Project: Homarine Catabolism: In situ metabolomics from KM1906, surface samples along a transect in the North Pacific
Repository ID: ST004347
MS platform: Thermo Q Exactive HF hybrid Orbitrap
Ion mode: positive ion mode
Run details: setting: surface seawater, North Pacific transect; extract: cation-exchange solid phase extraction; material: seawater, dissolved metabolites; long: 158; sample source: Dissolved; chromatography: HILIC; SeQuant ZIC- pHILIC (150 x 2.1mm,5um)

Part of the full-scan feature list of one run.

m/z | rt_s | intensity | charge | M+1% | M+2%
122.024 | 220 | 1.3e5 | 1 | 11 | -
62.061 | 223 | 2.9e5 | - | - | -
127.051 | 224 | 1.1e5 | - | - | -
116.071 | 225 | 5.2e6 | 1 | 6 | -
125.071 | 227 | 2.3e5 | - | - | -
110.061 | 228 | 1.3e5 | - | - | -
161.005 | 230 | 1.3e5 | - | - | -
95.061 | 231 | 1.5e5 | - | - | -
75.101 | 232 | 2.4e5 | - | - | -
297.050 | 232 | 1.7e5 | - | - | -
100.076 | 233 | 2.6e5 | - | - | -
95.025 | 233 | 1.6e5 | - | - | -
324.077 | 233 | 1.2e5 | - | - | -
97.040 | 237 | 1.1e5 | - | - | -
131.118 | 239 | 2.5e5 | - | - | -
125.043 | 242 | 1.9e5 | - | - | -
95.025 | 244 | 1.7e5 | - | - | -
124.040 | 246 | 2.8e6 | - | - | -
130.159 | 247 | 3.1e5 | - | - | -
131.118 | 251 | 2.7e5 | - | - | -
139.050 | 251 | 1.2e5 | - | - | -
130.159 | 256 | 3.2e5 | - | - | -
62.061 | 258 | 2.9e5 | - | - | -
131.118 | 265 | 2.8e5 | - | - | -
383.154 | 267 | 1.7e5 | 1 | 17 | -
112.062 | 271 | 1.8e5 | - | - | -
116.107 | 275 | 4.2e5 | - | - | -
84.064 | 275 | 1.6e5 | - | - | -
75.101 | 276 | 2.2e5 | - | - | -
62.061 | 277 | 3.0e5 | - | - | -
85.052 | 279 | 4.8e5 | - | - | -
89.108 | 284 | 2.3e5 | - | - | -
163.050 | 284 | 1.4e5 | - | - | -
96.045 | 289 | 6.6e6 | 1 | 6 | -
136.062 | 292 | 1.8e5 | - | - | -
190.050 | 297 | 1.4e5 | - | - | -
114.067 | 306 | 1.5e5 | - | - | -
130.159 | 312 | 3.4e5 | - | - | -
107.967 | 312 | 2.5e5 | - | - | -
136.994 | 319 | 1.7e5 | - | - | -
114.092 | 320 | 4.8e5 | - | - | -
92.038 | 322 | 9.0e5 | - | - | -
140.068 | 323 | 1.5e5 | - | - | -
107.967 | 324 | 3.2e5 | - | - | -
97.085 | 324 | 3.2e5 | - | - | -
154.119 | 324 | 1.4e5 | - | - | -
265.004 | 325 | 2.5e5 | - | - | -
130.159 | 325 | 5.0e5 | - | - | -
116.107 | 325 | 3.1e5 | - | - | -
125.071 | 325 | 2.2e5 | - | - | -
520.356 | 331 | 1.8e5 | 1 | 38 | -
136.051 | 331 | 1.3e5 | - | - | -
284.197 | 332 | 4.3e5 | - | - | -
87.092 | 336 | 3.2e5 | - | - | -
116.107 | 336 | 3.1e5 | - | - | -
207.124 | 336 | 3.1e5 | - | - | -
100.076 | 336 | 2.3e5 | - | - | -
95.025 | 336 | 1.7e5 | - | - | -
94.066 | 336 | 1.2e5 | - | - | -
296.046 | 337 | 3.7e6 | - | - | -
143.084 | 337 | 1.5e6 | 1 | 7 | -
97.085 | 337 | 4.5e5 | - | - | -
269.035 | 337 | 3.5e5 | - | - | -
140.068 | 338 | 2.8e5 | - | - | -
138.055 | 339 | 5.6e6 | - | - | -
131.118 | 339 | 2.8e5 | - | - | -
90.092 | 339 | 1.2e5 | - | - | -
141.074 | 340 | 6.8e7 | 1 | 5 | 1
142.080 | 340 | 2.0e7 | 1 | 0 | -
83.061 | 340 | 4.4e6 | - | - | -
341.104 | 340 | 7.3e5 | 1 | 9 | -
339.265 | 340 | 3.5e5 | - | - | -
199.127 | 340 | 2.5e5 | - | - | -
98.091 | 342 | 1.5e5 | - | - | -
139.059 | 343 | 4.5e5 | - | - | -
97.085 | 344 | 5.0e5 | - | - | -
115.123 | 348 | 4.9e5 | - | - | -
97.085 | 348 | 4.6e5 | - | - | -
135.097 | 349 | 1.2e5 | - | - | -
118.123 | 350 | 2.8e5 | - | - | -
181.102 | 350 | 2.7e5 | - | - | -
92.038 | 351 | 8.1e5 | - | - | -
130.159 | 351 | 3.8e5 | - | - | -
132.102 | 352 | 3.1e5 | - | - | -
100.113 | 352 | 1.5e5 | - | - | -
61.040 | 354 | 1.4e6 | - | - | -
135.097 | 354 | 1.1e5 | - | - | -
130.159 | 362 | 3.2e5 | - | - | -
84.064 | 362 | 2.0e5 | - | - | -
72.082 | 363 | 6.3e5 | - | - | -
87.092 | 363 | 3.0e5 | - | - | -
112.062 | 364 | 1.6e5 | - | - | -
100.076 | 367 | 2.1e5 | 1 | 7 | -
89.108 | 374 | 2.2e5 | - | - | -
125.071 | 376 | 2.5e5 | - | - | -
124.087 | 378 | 7.5e5 | 1 | 7 | 2
174.137 | 382 | 1.9e5 | 1 | 12 | -
125.071 | 385 | 2.4e5 | - | - | -
247.167 | 387 | 1.3e6 | - | - | -
128.131 | 388 | 1.2e5 | - | - | -
248.170 | 390 | 1.8e5 | - | - | -
137.046 | 396 | 1.3e5 | - | - | -
99.056 | 400 | 1.5e5 | - | - | -
102.128 | 405 | 1.4e5 | - | - | -
144.102 | 411 | 1.6e5 | - | - | -
125.071 | 414 | 2.6e5 | - | - | -
77.080 | 418 | 3.6e5 | 1 | 7 | -
118.052 | 418 | 1.1e5 | - | - | -
89.108 | 420 | 2.3e5 | - | - | -
127.073 | 420 | 1.9e5 | - | - | -
151.144 | 420 | 1.3e5 | - | - | -
76.076 | 422 | 1.1e7 | 1 | 0 | -
116.052 | 422 | 1.3e5 | - | - | -
287.008 | 423 | 2.2e5 | - | - | -
112.051 | 423 | 1.6e5 | - | - | -
233.090 | 423 | 1.1e5 | - | - | -
112.062 | 425 | 1.8e5 | - | - | -
117.049 | 426 | 5.6e6 | 1 | 3 | -
139.030 | 426 | 1.7e5 | 1 | 14 | -
100.113 | 430 | 1.6e5 | - | - | -
139.050 | 431 | 1.5e5 | - | - | -
75.101 | 433 | 2.5e5 | - | - | -
245.981 | 433 | 1.9e5 | - | - | -
124.087 | 435 | 6.8e5 | - | - | -
96.081 | 435 | 3.7e5 | - | - | -
181.012 | 444 | 5.4e7 | 1 | 3 | -
180.008 | 444 | 9.8e5 | - | - | -
171.113 | 444 | 9.2e5 | - | - | -
190.108 | 444 | 5.2e5 | - | - | -
119.992 | 444 | 1.6e5 | - | - | -
119.069 | 444 | 1.5e5 | - | - | -
102.128 | 444 | 1.5e5 | - | - | -
225.208 | 444 | 1.4e5 | - | - | -
194.085 | 446 | 2.8e5 | 1 | 16 | -
118.066 | 449 | 1.4e6 | - | - | -
96.081 | 451 | 2.9e5 | - | - | -
176.140 | 451 | 2.4e5 | - | - | -
118.087 | 452 | 1.0e8 | 1 | 5 | -
124.100 | 452 | 1.5e7 | - | - | -
123.097 | 452 | 3.8e5 | - | - | -
272.970 | 452 | 1.5e5 | - | - | -
119.084 | 453 | 3.9e5 | - | - | -
141.114 | 453 | 1.5e5 | - | - | -
123.103 | 453 | 1.3e5 | - | - | -
130.159 | 455 | 3.3e5 | 1 | 10 | -
141.074 | 455 | 2.3e5 | - | - | -
97.085 | 455 | 1.5e5 | - | - | -
87.094 | 458 | 1.7e5 | - | - | -
133.099 | 460 | 3.8e5 | - | - | -
218.970 | 461 | 1.6e5 | - | - | -
190.050 | 461 | 1.3e5 | - | - | -
339.346 | 462 | 1.8e5 | - | - | -
141.114 | 464 | 1.3e5 | - | - | -
139.143 | 469 | 2.0e5 | 1 | 9 | -
96.081 | 471 | 2.5e5 | - | - | -
137.046 | 471 | 1.5e5 | - | - | -
139.143 | 475 | 2.1e5 | - | - | -
138.055 | 482 | 7.9e5 | 1 | 8 | -
128.071 | 483 | 1.1e5 | - | - | -
100.076 | 484 | 2.4e5 | - | - | -
140.034 | 485 | 3.4e5 | 1 | 8 | -
208.116 | 486 | 1.6e5 | - | - | -
191.090 | 486 | 1.4e5 | - | - | -
62.983 | 488 | 2.1e5 | - | - | -
102.128 | 493 | 1.4e5 | - | - | -
234.077 | 495 | 6.2e5 | 1 | 8 | -
122.081 | 497 | 2.3e5 | - | - | -
155.054 | 507 | 4.8e6 | 1 | 4 | -
177.036 | 507 | 9.8e5 | 1 | 5 | -
96.081 | 507 | 2.4e5 | - | - | -
163.050 | 507 | 1.9e5 | 1 | 10 | -
200.112 | 508 | 2.3e5 | 1 | 7 | -
87.092 | 508 | 1.8e5 | - | - | -
104.071 | 510 | 3.8e6 | - | - | -
126.896 | 510 | 1.9e5 | - | - | -
190.050 | 510 | 1.7e5 | - | - | -
122.082 | 513 | 1.9e6 | 1 | 5 | -
105.074 | 514 | 1.9e5 | - | - | -
96.081 | 515 | 1.9e5 | - | - | -
121.032 | 517 | 1.6e6 | 1 | 4 | 5
124.898 | 518 | 3.7e5 | - | - | -
140.034 | 521 | 1.7e5 | - | - | -
126.896 | 522 | 3.4e5 | - | - | -
98.072 | 522 | 1.6e5 | - | - | -
97.992 | 522 | 1.4e5 | - | - | -
86.061 | 523 | 2.3e5 | 1 | 7 | -
100.076 | 523 | 2.0e5 | - | - | -
160.097 | 523 | 1.4e5 | - | - | -
112.062 | 523 | 1.3e5 | - | - | -
140.034 | 525 | 1.7e5 | - | - | -
185.069 | 527 | 2.2e5 | 1 | 9 | -
96.081 | 527 | 1.8e5 | - | - | -
80.132 | 531 | 2.7e5 | 1 | 7 | -
276.196 | 532 | 1.0e6 | 1 | 18 | 2
126.137 | 532 | 8.8e5 | 1 | 6 | -
338.342 | 532 | 8.3e5 | - | - | -
96.081 | 532 | 1.8e5 | - | - | -
140.034 | 533 | 2.0e5 | 1 | 7 | -
213.060 | 535 | 1.4e5 | - | - | -
106.087 | 537 | 2.7e5 | - | - | -
64.017 | 537 | 2.2e5 | - | - | -
155.082 | 542 | 2.6e5 | - | - | -
180.984 | 543 | 1.2e5 | - | - | -
75.101 | 546 | 2.0e5 | - | - | -
128.954 | 547 | 9.0e5 | - | - | -
194.118 | 549 | 5.4e5 | 1 | 12 | -
105.074 | 549 | 1.3e5 | - | - | -
116.071 | 550 | 2.6e6 | 1 | 6 | -
121.102 | 550 | 3.1e5 | - | - | -
278.903 | 550 | 1.4e5 | - | - | -
122.109 | 551 | 1.2e6 | - | - | -
77.110 | 551 | 3.4e5 | 1 | 6 | -
111.092 | 551 | 2.6e5 | - | - | -
230.048 | 551 | 1.1e5 | 1 | 13 | -
123.115 | 553 | 5.0e6 | 1 | 6 | -
116.107 | 553 | 1.3e5 | - | - | -
138.974 | 554 | 5.2e5 | - | - | -
183.965 | 554 | 1.3e5 | - | - | -
62.983 | 555 | 2.6e5 | - | - | -
95.025 | 555 | 2.2e5 | - | - | -
61.040 | 555 | 1.9e5 | - | - | -
113.035 | 556 | 1.9e5 | - | - | -
72.082 | 559 | 3.1e5 | - | - | -
86.061 | 559 | 2.1e5 | 1 | 8 | -
100.076 | 561 | 1.9e5 | 1 | 7 | -
111.092 | 564 | 2.4e5 | - | - | -
87.092 | 568 | 1.4e5 | - | - | -
61.040 | 574 | 2.2e5 | - | - | -
212.095 | 575 | 4.5e6 | - | - | -
713.068 | 575 | 3.0e5 | 1 | 11 | 76
711.071 | 575 | 2.5e5 | - | - | -
718.024 | 575 | 1.5e5 | 1 | 10 | 78
717.062 | 575 | 1.4e5 | - | - | -
204.054 | 575 | 1.4e5 | - | - | -
132.102 | 576 | 6.0e5 | 1 | 6 | -
709.074 | 576 | 1.2e5 | - | - | -
89.035 | 578 | 3.5e5 | - | - | -
213.099 | 578 | 3.1e5 | - | - | -
151.062 | 580 | 1.1e5 | - | - | -
80.949 | 584 | 5.1e5 | - | - | -
82.946 | 585 | 1.9e5 | - | - | -
130.159 | 588 | 2.0e5 | - | - | -
136.051 | 589 | 4.2e5 | 1 | 5 | 4
162.113 | 589 | 2.1e5 | 1 | 8 | -
134.081 | 589 | 1.7e5 | - | - | -
135.048 | 590 | 7.7e6 | 1 | 0 | 5
112.062 | 590 | 1.1e5 | - | - | -
140.959 | 590 | 1.1e5 | - | - | -
72.082 | 594 | 2.9e5 | - | - | -
105.074 | 595 | 1.2e5 | - | - | -
97.992 | 597 | 2.5e5 | - | - | -
129.066 | 599 | 8.2e5 | 1 | 7 | -
146.981 | 603 | 1.1e5 | - | - | -
236.149 | 605 | 2.7e5 | - | - | -
169.072 | 606 | 1.1e6 | 1 | 6 | -
191.054 | 607 | 4.1e5 | 1 | 6 | 5
213.036 | 607 | 1.1e5 | - | - | -
144.982 | 609 | 2.2e5 | - | - | -
205.069 | 611 | 4.8e5 | 1 | 8 | -
111.092 | 617 | 2.0e5 | - | - | -
96.081 | 617 | 1.2e5 | - | - | -
72.082 | 618 | 2.8e5 | - | - | -
275.992 | 618 | 2.4e5 | 1 | 9 | 6
90.056 | 620 | 3.6e5 | - | - | -
72.082 | 622 | 2.5e5 | - | - | -
123.041 | 624 | 2.1e5 | - | - | -
72.082 | 625 | 2.5e5 | - | - | -
111.092 | 634 | 1.9e5 | - | - | -
130.159 | 634 | 1.7e5 | - | - | -
218.937 | 639 | 1.2e5 | - | - | -
123.041 | 643 | 2.3e5 | - | - | -
123.041 | 646 | 2.2e5 | - | - | -
86.061 | 646 | 1.4e5 | - | - | -
100.113 | 649 | 2.2e5 | - | - | -
75.100 | 650 | 1.6e5 | - | - | -
100.076 | 651 | 1.7e5 | - | - | -
123.041 | 652 | 2.3e5 | - | - | -
179.074 | 655 | 1.6e5 | - | - | -
100.113 | 656 | 2.7e5 | 1 | 8 | -
139.123 | 656 | 1.4e5 | - | - | -
130.047 | 657 | 1.3e5 | - | - | -
90.056 | 660 | 2.1e5 | - | - | -
130.159 | 660 | 1.8e5 | - | - | -
137.038 | 661 | 1.7e5 | - | - | -
157.074 | 662 | 1.1e6 | 1 | 6 | -
132.077 | 662 | 9.8e5 | 1 | 5 | -
93.074 | 663 | 2.3e6 | - | - | -
111.069 | 666 | 2.8e5 | - | - | -
123.041 | 666 | 2.4e5 | - | - | -
174.011 | 667 | 3.2e5 | - | - | -
152.029 | 667 | 2.5e5 | - | - | -
130.047 | 667 | 6.2e5 | 1 | 3 | 5
100.076 | 675 | 1.6e5 | - | - | -
146.093 | 683 | 1.2e5 | - | - | -
278.903 | 684 | 1.8e5 | - | - | -
130.050 | 688 | 1.2e5 | - | - | -
147.077 | 689 | 1.8e5 | - | - | -
75.101 | 693 | 1.8e5 | - | - | -
103.062 | 695 | 2.1e5 | - | - | -
100.076 | 696 | 1.9e5 | 1 | 8 | -
62.061 | 698 | 8.8e5 | - | - | -
98.072 | 698 | 2.0e5 | - | - | -
141.047 | 698 | 1.2e5 | - | - | -
353.056 | 699 | 3.2e6 | 1 | 11 | -
375.038 | 699 | 1.0e6 | 1 | 12 | 2
431.033 | 699 | 3.1e5 | - | - | -
352.059 | 699 | 1.1e5 | - | - | -
90.056 | 699 | 5.6e5 | - | - | -
397.020 | 699 | 4.3e5 | 1 | 11 | 3
453.015 | 699 | 2.8e5 | 1 | 15 | 4
474.998 | 699 | 1.4e5 | 1 | 12 | -
100.113 | 700 | 1.1e5 | - | - | -
64.017 | 701 | 2.9e5 | - | - | -
75.056 | 707 | 1.5e5 | - | - | -
76.040 | 714 | 2.3e5 | - | - | -
139.018 | 721 | 6.6e5 | - | - | -
164.067 | 721 | 2.0e5 | - | - | -
139.123 | 722 | 1.3e5 | - | - | -
60.065 | 722 | 1.3e5 | - | - | -
61.040 | 724 | 2.0e5 | - | - | -
97.992 | 725 | 3.9e5 | 1 | 3 | -
234.918 | 727 | 1.1e5 | - | - | -
123.041 | 728 | 3.0e5 | - | - | -
148.061 | 728 | 2.4e5 | 1 | 7 | -
61.040 | 744 | 2.2e5 | - | - | -
211.042 | 745 | 1.5e5 | - | - | -
483.111 | 747 | 1.3e5 | - | - | -
434.138 | 747 | 1.3e5 | - | - | -
61.040 | 748 | 2.5e5 | - | - | -
112.062 | 748 | 1.1e5 | - | - | -
399.128 | 749 | 3.5e5 | - | - | -
371.187 | 749 | 2.7e5 | - | - | -
461.129 | 749 | 2.5e5 | - | - | -
100.076 | 749 | 1.8e5 | - | - | -
731.303 | 749 | 1.4e5 | - | - | -
377.146 | 750 | 3.9e6 | - | - | -
376.143 | 750 | 5.3e5 | - | - | -
393.120 | 750 | 1.3e5 | - | - | -
372.191 | 751 | 1.8e6 | - | - | -
61.040 | 759 | 2.5e5 | - | - | -
167.023 | 760 | 4.7e5 | 1 | 5 | -
189.005 | 761 | 3.4e5 | 1 | 5 | -
228.998 | 762 | 1.1e5 | - | - | -
98.072 | 763 | 2.1e5 | - | - | -
195.013 | 766 | 1.5e5 | - | - | -
127.025 | 766 | 1.3e5 | - | - | -
173.031 | 767 | 4.7e5 | 1 | 4 | -
216.995 | 767 | 3.7e5 | 1 | 3 | 5
238.977 | 767 | 1.3e5 | - | - | -
124.087 | 774 | 3.3e5 | - | - | -
111.092 | 774 | 1.8e5 | - | - | -
180.045 | 774 | 1.2e5 | - | - | -
202.922 | 778 | 1.6e5 | - | - | -
64.017 | 779 | 2.6e5 | - | - | -
98.072 | 782 | 2.0e5 | - | - | -
168.946 | 782 | 1.3e5 | - | - | -
278.903 | 783 | 1.4e5 | - | - | -
61.040 | 784 | 2.7e5 | - | - | -
112.062 | 784 | 2.3e5 | - | - | -
98.072 | 785 | 2.2e5 | - | - | -
100.076 | 785 | 2.0e5 | 1 | 7 | -
75.101 | 785 | 1.9e5 | - | - | -
62.983 | 786 | 4.0e5 | - | - | -
111.092 | 786 | 1.7e5 | - | - | -
144.928 | 786 | 1.3e5 | - | - | -
203.956 | 791 | 1.2e5 | - | - | -
234.918 | 792 | 1.2e5 | - | - | -
128.954 | 794 | 1.6e6 | 1 | 2 | -
95.050 | 794 | 1.2e5 | - | - | -
75.100 | 797 | 1.6e5 | - | - | -
72.082 | 799 | 2.0e5 | - | - | -
61.040 | 802 | 2.8e5 | - | - | -
92.038 | 805 | 3.9e5 | - | - | -
100.076 | 805 | 1.9e5 | - | - | -
75.101 | 810 | 1.6e5 | - | - | -
139.123 | 810 | 1.5e5 | - | - | -
61.040 | 812 | 3.0e5 | - | - | -
400.888 | 823 | 1.9e5 | 1 | 23 | -
162.929 | 824 | 1.7e5 | - | - | -
396.917 | 824 | 1.2e5 | - | - | -
72.082 | 825 | 2.0e5 | - | - | -
100.076 | 825 | 1.8e5 | - | - | -
61.040 | 828 | 2.7e5 | - | - | -
64.017 | 830 | 2.2e5 | - | - | -
61.040 | 838 | 2.5e5 | - | - | -
111.092 | 838 | 1.7e5 | - | - | -
268.947 | 842 | 1.3e5 | - | - | -
287.992 | 844 | 2.9e5 | 1 | 12 | 6
246.965 | 844 | 4.5e5 | 1 | 9 | 5
61.040 | 846 | 2.8e5 | - | - | -
75.101 | 846 | 1.5e5 | - | - | -
61.040 | 851 | 3.0e5 | - | - | -
61.040 | 856 | 2.8e5 | - | - | -
164.921 | 860 | 4.8e5 | - | - | -
72.082 | 860 | 2.4e5 | - | - | -
98.072 | 860 | 2.1e5 | - | - | -
112.062 | 860 | 2.0e5 | - | - | -
75.101 | 861 | 1.6e5 | - | - | -
111.092 | 861 | 1.6e5 | - | - | -
341.104 | 861 | 1.5e5 | - | - | -
